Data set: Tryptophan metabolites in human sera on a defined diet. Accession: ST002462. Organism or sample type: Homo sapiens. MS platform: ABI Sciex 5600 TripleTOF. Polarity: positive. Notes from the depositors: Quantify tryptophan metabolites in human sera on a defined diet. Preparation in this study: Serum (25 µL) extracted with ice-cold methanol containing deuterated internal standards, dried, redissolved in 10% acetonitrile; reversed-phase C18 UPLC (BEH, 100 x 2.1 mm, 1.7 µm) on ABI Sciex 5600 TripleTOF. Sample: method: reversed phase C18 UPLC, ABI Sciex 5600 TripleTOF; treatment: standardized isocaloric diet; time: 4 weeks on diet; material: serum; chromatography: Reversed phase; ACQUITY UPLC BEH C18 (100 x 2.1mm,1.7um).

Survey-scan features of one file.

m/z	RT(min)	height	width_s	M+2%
132.082	1.15	1.6e2	18	-
111.054	1.15	1.2e2	23	-
367.342	1.15	8.5e1	30	-
61.014	1.19	7.7e2	7	-
200.096	1.19	1.1e2	39	-
202.130	1.19	1.1e2	18	-
159.043	1.23	6.0e2	16	-
167.970	1.23	4.7e2	12	-
101.011	1.23	4.1e2	12	-
115.059	1.23	2.3e2	12	-
238.065	1.23	1.6e2	16	-
107.058	1.23	1.1e2	9	-
171.094	1.27	5.5e2	14	-
291.101	1.27	2.5e2	9	-
159.129	1.27	2.0e2	9	-
157.982	1.27	1.8e2	16	-
157.079	1.27	1.2e2	16	-
145.081	1.27	8.7e1	18	-
152.022	1.31	4.7e2	14	-
175.995	1.31	2.5e2	7	-
212.067	1.31	1.4e2	12	-
141.081	1.31	8.7e1	51	-
69.075	1.34	7.8e2	9	-
232.013	1.34	6.2e2	9	-
204.014	1.34	6.1e2	7	-
187.091	1.34	5.3e2	7	-
114.065	1.34	4.1e2	18	-
188.004	1.34	4.1e2	7	-
113.973	1.34	3.8e2	14	-
110.985	1.34	3.8e2	7	-
418.245	1.34	3.5e2	9	-
61.044	1.34	3.1e2	9	-
72.942	1.34	3.0e2	7	-
175.010	1.34	2.8e2	9	-
85.036	1.34	2.4e2	18	-
141.001	1.34	2.3e2	18	-
189.976	1.34	2.2e2	9	-
128.997	1.34	2.1e2	9	-
201.029	1.34	2.0e2	7	-
298.149	1.34	2.0e2	9	-
96.052	1.34	1.8e2	16	-
74.065	1.34	1.7e2	7	-
117.970	1.34	1.6e2	9	-
309.167	1.34	1.6e2	9	-
55.937	1.34	1.6e2	18	-
90.955	1.34	1.5e2	7	-
159.092	1.34	1.4e2	9	-
275.040	1.34	1.3e2	9	-
131.983	1.34	1.2e2	9	-
203.996	1.34	1.2e2	11	-
115.097	1.34	1.2e2	11	-
69.998	1.34	1.0e2	18	-
335.166	1.34	1.0e2	18	-
173.030	1.34	9.1e1	9	-
73.950	1.34	7.8e1	7	-
103.048	1.34	5.5e1	16	-
239.164	1.34	4.8e1	14	-
311.161	1.38	1.7e2	9	-
71.934	1.38	6.8e1	16	-
134.119	1.42	1.7e2	14	-
154.099	1.42	1.6e2	16	-
152.072	1.46	4.7e2	9	-
173.110	1.46	3.5e2	9	-
284.132	1.46	3.0e2	14	-
243.110	1.46	2.6e2	14	-
156.082	1.46	2.2e2	9	-
200.123	1.46	1.8e2	9	-
186.977	1.46	9.4e1	11	-
98.992	1.50	5.1e2	9	-
201.977	1.50	3.1e2	9	-
139.016	1.50	2.1e2	9	-
128.046	1.50	9.5e1	18	-
142.100	1.50	7.2e1	34	-
352.354	1.54	5.3e2	16	-
198.145	1.54	1.7e2	18	-
220.205	1.54	1.3e2	23	-
372.146	1.54	8.6e1	23	-
186.130	1.54	7.9e1	30	-
159.129	1.54	7.8e1	9	-
139.053	1.54	7.4e1	18	-
155.195	1.54	6.9e1	16	-
273.196	1.54	5.5e1	23	-
188.148	1.54	4.0e1	28	-
192.178	1.57	4.4e1	21	-
339.217	1.61	2.7e2	11	-
384.347	1.61	1.8e2	16	-
358.242	1.61	1.8e2	14	-
198.143	1.61	1.7e2	16	-
219.128	1.61	1.1e2	18	-
355.113	1.61	1.0e2	25	-
101.031	1.61	9.9e1	9	-
202.128	1.61	8.4e1	21	-
257.204	1.61	7.7e1	23	-
183.133	1.61	7.5e1	16	-
170.097	1.61	7.3e1	37	-
125.070	1.61	7.2e1	25	-
211.164	1.61	5.8e1	25	-
176.111	1.65	6.8e1	16	-
107.095	1.65	6.2e1	25	-
122.072	1.65	5.3e1	23	-
219.198	1.69	2.4e2	25	-
351.346	1.69	1.6e2	53	-
279.126	1.69	1.5e2	25	-
316.174	1.69	1.5e2	18	-
212.116	1.69	1.1e2	25	-
234.117	1.69	1.1e2	30	-
87.051	1.69	1.1e2	16	-
369.396	1.69	9.7e1	16	-
327.116	1.69	9.1e1	18	-
184.117	1.69	5.3e1	18	-
85.107	1.69	4.6e1	25	-
170.112	1.69	4.6e1	23	-
97.109	1.69	4.2e1	30	-
139.088	1.69	3.8e1	12	-
108.091	1.69	3.2e1	18	-
225.282	1.73	3.3e2	57	-
371.145	1.73	3.3e2	21	-
391.331	1.73	3.1e2	23	-
241.280	1.73	3.1e2	41	-
205.107	1.73	2.6e2	32	-
158.036	1.73	2.1e2	14	-
169.115	1.73	1.9e2	18	-
220.133	1.73	1.7e2	21	-
173.147	1.73	1.6e2	14	-
230.129	1.73	1.3e2	11	-
139.125	1.73	1.3e2	28	-
193.142	1.73	1.3e2	18	-
171.096	1.73	1.3e2	25	-
154.066	1.73	1.2e2	18	-
153.143	1.73	1.2e2	23	-
115.097	1.73	1.2e2	18	-
270.313	1.73	1.1e2	21	-
171.165	1.73	1.1e2	16	-
158.096	1.73	1.1e2	25	-
143.120	1.73	1.0e2	18	-
116.116	1.73	9.7e1	18	-
113.142	1.73	7.9e1	23	-
121.038	1.73	7.6e1	23	-
186.097	1.73	7.4e1	23	-
167.089	1.73	6.8e1	14	-
297.117	1.73	6.7e1	30	-
174.129	1.73	6.5e1	16	-
221.210	1.73	6.2e1	14	-
111.090	1.73	6.0e1	21	-
122.091	1.73	5.7e1	9	-
150.105	1.73	4.8e1	16	-
128.118	1.73	4.5e1	14	-
64.002	1.77	2.8e2	41	-
90.062	1.77	1.7e2	16	-
74.065	1.77	1.0e2	39	-
124.051	1.77	6.8e1	37	-
56.015	1.77	3.5e1	25	-
148.947	1.80	6.1e2	25	-
140.106	1.80	4.8e2	23	-
341.133	1.80	3.7e2	18	-
174.094	1.80	3.6e2	14	-
127.051	1.80	3.6e2	28	-
465.502	1.80	3.5e2	9	-
313.180	1.80	3.4e2	18	-
149.107	1.80	2.9e2	23	-
150.943	1.80	2.6e2	21	-
110.069	1.80	2.3e2	21	-
271.295	1.80	2.2e2	9	-
207.198	1.80	2.2e2	9	-
59.052	1.80	2.1e2	44	-
218.129	1.80	2.1e2	9	-
369.359	1.80	2.0e2	11	-
122.109	1.80	2.0e2	11	-
114.101	1.80	2.0e2	25	-
235.196	1.80	1.9e2	21	-
355.151	1.80	1.9e2	18	-
392.336	1.80	1.9e2	11	-
132.077	1.80	1.8e2	16	-
371.151	1.80	1.8e2	21	-
239.263	1.80	1.7e2	11	-
112.085	1.80	1.6e2	11	-
100.048	1.80	1.6e2	14	-
172.115	1.80	1.5e2	28	-
119.097	1.80	1.5e2	14	-
255.259	1.80	1.5e2	14	-
107.916	1.80	1.5e2	25	-
126.033	1.80	1.4e2	7	-
253.210	1.80	1.4e2	30	-
146.952	1.80	1.3e2	14	-
163.128	1.80	1.3e2	9	-
158.169	1.80	1.3e2	11	-
257.278	1.80	1.3e2	11	-
224.090	1.80	1.3e2	11	-
188.111	1.80	1.3e2	18	-
242.283	1.80	1.3e2	41	-
98.068	1.80	1.2e2	32	-
159.060	1.80	1.2e2	7	-
158.133	1.80	1.2e2	37	-
135.129	1.80	1.2e2	14	-
167.098	1.80	1.1e2	21	-
182.135	1.80	1.0e2	11	-
194.052	1.80	9.8e1	16	-
137.106	1.80	9.6e1	11	-
102.099	1.80	9.5e1	30	-
133.041	1.80	8.8e1	25	-
111.067	1.80	8.6e1	25	-
148.055	1.80	8.6e1	14	-
221.176	1.80	7.6e1	30	-
97.071	1.80	7.5e1	14	-
81.039	1.80	7.4e1	14	-
239.096	1.80	7.2e1	16	-
100.120	1.80	7.0e1	30	-
201.072	1.80	6.6e1	16	-
88.082	1.80	6.6e1	23	-
81.075	1.80	6.5e1	21	-
115.062	1.80	6.3e1	9	-
109.912	1.80	6.1e1	25	-
90.910	1.80	5.4e1	39	-
108.924	1.80	4.9e1	18	-
185.209	1.80	4.8e1	39	-
125.034	1.80	3.9e1	23	-
142.136	1.80	2.8e1	18	-
100.084	1.84	5.7e2	9	-
130.097	1.84	1.7e2	11	-
150.069	1.84	1.4e2	18	-
69.038	1.84	4.0e1	25	-
71.054	1.84	2.9e1	23	-
123.127	1.88	9.4e1	28	-
187.129	1.88	4.2e1	16	-
76.045	1.88	4.0e1	11	-
174.974	2.00	5.6e1	16	-
162.075	2.03	7.1e2	11	-
133.942	2.03	3.5e2	34	-
94.072	2.03	3.2e2	9	-
131.942	2.03	3.1e2	37	-
146.075	2.03	2.8e2	7	-
146.042	2.03	2.7e2	18	-
158.035	2.03	2.3e2	9	-
283.860	2.03	1.7e2	11	-
135.939	2.03	1.7e2	37	-
176.947	2.03	1.6e2	9	-
170.099	2.03	1.5e2	37	-
155.195	2.03	1.4e2	14	-
234.005	2.03	1.1e2	28	-
213.147	2.03	9.7e1	18	-
166.915	2.03	8.2e1	9	-
143.097	2.03	8.2e1	16	-
125.998	2.03	8.2e1	11	-
121.112	2.03	7.5e1	11	-
111.126	2.03	6.7e1	9	-
112.050	2.03	6.0e1	11	-
123.092	2.03	5.4e1	34	-
140.088	2.03	5.3e1	14	-
130.944	2.03	5.1e1	12	-
130.134	2.03	4.6e1	30	-
83.067	2.03	3.9e1	23	-
280.130	2.07	5.5e1	14	-
111.975	2.07	4.1e1	11	-
73.070	2.07	3.4e1	34	-
173.096	2.11	3.0e2	11	-
61.043	2.11	2.9e2	21	-
205.108	2.11	2.4e2	16	-
193.142	2.11	1.8e2	25	-
160.111	2.11	1.8e2	9	-
169.213	2.11	1.7e2	28	-
85.035	2.11	1.4e2	11	-
200.977	2.11	1.4e2	18	-
128.044	2.11	1.4e2	14	-
234.118	2.11	1.3e2	28	-
102.099	2.11	1.3e2	14	-
327.119	2.11	1.3e2	23	-
182.980	2.11	1.1e2	14	-
161.026	2.11	9.8e1	11	-
140.000	2.11	9.1e1	9	-
129.065	2.11	8.4e1	11	-
262.886	2.11	6.2e1	9	-
192.053	2.15	3.4e2	21	-
168.109	2.19	7.5e2	7	-
93.077	2.19	3.7e2	11	-
148.091	2.19	3.2e2	16	-
91.061	2.19	2.9e2	23	-
77.044	2.19	2.5e2	11	-
79.060	2.19	2.3e2	11	-
118.075	2.19	2.3e2	14	-
203.993	2.19	1.9e2	16	-
369.360	2.19	1.8e2	34	-
155.018	2.19	1.6e2	16	-
181.105	2.19	1.3e2	11	-
182.099	2.19	1.2e2	23	-
105.079	2.19	1.1e2	21	-
130.085	2.19	1.0e2	28	-
123.126	2.19	1.0e2	14	-
225.983	2.19	1.0e2	23	-
125.108	2.19	9.5e1	18	-
159.130	2.19	8.8e1	44	-
151.126	2.19	7.9e1	23	-
226.936	2.19	7.5e1	21	-
255.261	2.19	6.0e1	18	-
159.060	2.19	5.4e1	37	-
141.069	2.26	1.3e2	9	-
282.152	2.30	1.7e2	9	-
171.100	2.30	1.3e2	46	-
197.926	2.30	1.0e2	16	-
141.110	2.30	8.1e1	18	-
209.964	2.30	6.9e1	25	-
99.125	2.30	6.7e1	30	-
95.057	2.30	5.7e1	23	-
103.048	2.30	4.5e1	16	-
143.973	2.34	6.5e2	51	55
195.933	2.34	6.1e2	39	-
225.283	2.34	5.7e2	14	-
97.975	2.34	5.2e2	51	-
465.506	2.34	4.3e2	16	-
114.981	2.34	3.7e2	78	-
391.331	2.34	3.6e2	25	-
371.146	2.34	3.3e2	9	-
101.069	2.34	2.9e2	9	-
313.181	2.34	2.6e2	39	-
203.074	2.34	2.4e2	18	-
211.134	2.34	2.4e2	18	-
322.153	2.34	2.3e2	9	-
155.097	2.34	2.2e2	57	-
101.972	2.34	2.0e2	32	-
223.087	2.34	1.9e2	16	-
113.142	2.34	1.8e2	14	-
381.327	2.34	1.8e2	14	-
172.993	2.34	1.7e2	23	-
383.340	2.34	1.7e2	28	-
113.117	2.34	1.5e2	16	-
235.195	2.34	1.5e2	21	-
220.207	2.34	1.5e2	18	-
157.115	2.34	1.5e2	11	-
124.052	2.34	1.5e2	16	-
239.263	2.34	1.5e2	14	-
197.920	2.34	1.4e2	21	-
229.145	2.34	1.4e2	14	-
201.979	2.34	1.4e2	30	-
385.353	2.34	1.4e2	16	-
110.018	2.34	1.4e2	28	-
217.885	2.34	1.3e2	34	-
183.131	2.34	1.3e2	18	-
154.100	2.34	1.3e2	7	-
257.203	2.34	1.3e2	11	-
136.943	2.34	1.3e2	14	-
257.277	2.34	1.2e2	25	-
368.351	2.34	1.2e2	18	-
163.957	2.34	1.2e2	18	-
172.151	2.34	1.2e2	25	-
215.996	2.34	1.1e2	46	-
189.977	2.34	1.1e2	9	-
158.133	2.34	1.1e2	57	-
243.911	2.34	1.0e2	11	-
102.021	2.34	9.5e1	39	-
145.146	2.34	8.6e1	32	-
101.949	2.34	8.3e1	41	-
186.168	2.34	8.1e1	25	-
140.975	2.34	7.7e1	34	-
223.194	2.34	7.5e1	18	-
118.952	2.34	7.4e1	11	-
97.109	2.34	7.2e1	25	-
85.108	2.34	6.8e1	60	-
135.131	2.34	6.5e1	14	-
135.092	2.34	6.2e1	25	-
158.018	2.34	5.4e1	18	-
247.156	2.38	8.0e2	9	-
191.957	2.38	1.4e2	83	-
246.890	2.38	1.1e2	23	-
213.147	2.38	8.8e1	18	-
95.093	2.38	8.7e1	76	-
102.064	2.38	7.9e1	11	-
177.001	2.38	7.8e1	16	-
132.975	2.38	7.2e1	28	-
160.978	2.38	6.8e1	18	-
273.922	2.38	6.7e1	14	-
75.950	2.38	5.1e1	23	-
55.057	2.38	4.6e1	18	-
353.359	2.42	7.4e2	25	-
129.082	2.42	7.4e2	14	-
141.972	2.42	5.2e2	48	-
99.977	2.42	4.7e2	51	-
275.920	2.42	2.9e2	16	-
249.083	2.42	2.2e2	16	-
271.294	2.42	2.1e2	18	-
367.346	2.42	1.7e2	14	-
293.889	2.42	1.7e2	34	-
184.905	2.42	1.6e2	16	-
115.097	2.42	1.6e2	21	-
141.177	2.42	1.6e2	25	-
127.160	2.42	1.5e2	16	-
139.976	2.42	1.5e2	16	-
151.077	2.42	1.5e2	11	-
155.195	2.42	1.5e2	25	-
372.148	2.42	1.4e2	28	-
87.950	2.42	1.4e2	25	-
182.982	2.42	1.3e2	9	-
241.910	2.42	1.2e2	11	-
129.981	2.42	1.0e2	23	-
218.891	2.42	9.9e1	44	-
209.149	2.42	9.7e1	23	-
218.954	2.42	9.5e1	16	-
111.127	2.42	8.8e1	9	-
121.112	2.42	8.6e1	37	-
143.948	2.42	7.7e1	25	-
198.099	2.42	7.3e1	14	-
128.044	2.42	7.3e1	11	-
